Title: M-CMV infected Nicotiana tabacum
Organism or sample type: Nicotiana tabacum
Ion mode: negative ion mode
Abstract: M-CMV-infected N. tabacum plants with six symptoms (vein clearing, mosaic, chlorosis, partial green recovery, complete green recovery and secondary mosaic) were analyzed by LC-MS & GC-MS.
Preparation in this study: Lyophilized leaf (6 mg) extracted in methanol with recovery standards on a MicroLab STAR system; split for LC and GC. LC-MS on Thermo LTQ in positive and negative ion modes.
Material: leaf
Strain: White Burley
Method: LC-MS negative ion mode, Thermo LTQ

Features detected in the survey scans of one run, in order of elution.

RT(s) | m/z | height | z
291 | 311.3 | 9.8e3 | -
293 | 666.5 | 2.0e4 | -
293 | 483.1 | 1.9e4 | 1
293 | 92.3 | 1.0e4 | -
293 | 287.3 | 1.0e4 | 1
293 | 505.3 | 6.8e3 | 1
294 | 197.1 | 4.6e4 | 1
294 | 309.2 | 8.9e4 | -
294 | 311.2 | 1.9e4 | -
295 | 325.2 | 1.2e4 | 1
295 | 315.3 | 2.0e4 | 1
296 | 309.2 | 1.1e5 | 1
297 | 291.3 | 8.9e3 | -
297 | 307.3 | 1.2e4 | -
297 | 277.2 | 1.0e4 | -
297 | 337.3 | 6.9e3 | 1
298 | 263.3 | 1.6e4 | 1
299 | 265.2 | 3.0e4 | 1
299 | 226.2 | 1.2e4 | -
300 | 190.2 | 1.0e6 | 1
300 | 189.2 | 1.9e5 | -
300 | 311.3 | 6.4e4 | 1
300 | 291.3 | 3.4e4 | -
300 | 699.1 | 1.2e4 | 1
301 | 323.3 | 3.8e4 | 1
301 | 171.1 | 1.6e4 | -
302 | 505.4 | 8.3e3 | 1
302 | 309.3 | 3.1e4 | 1
302 | 292.1 | 1.3e4 | -
303 | 315.3 | 1.5e4 | -
303 | 428.7 | 9.9e3 | -
303 | 365.4 | 2.4e4 | 1
303 | 491.4 | 1.9e4 | 1
303 | 307.3 | 1.9e4 | 1
303 | 337.2 | 1.6e4 | 1
303 | 250.3 | 7.7e3 | -
304 | 277.2 | 1.2e4 | 1
305 | 179.1 | 1.7e4 | -
306 | 483.2 | 8.5e3 | -
306 | 183.1 | 6.9e3 | -
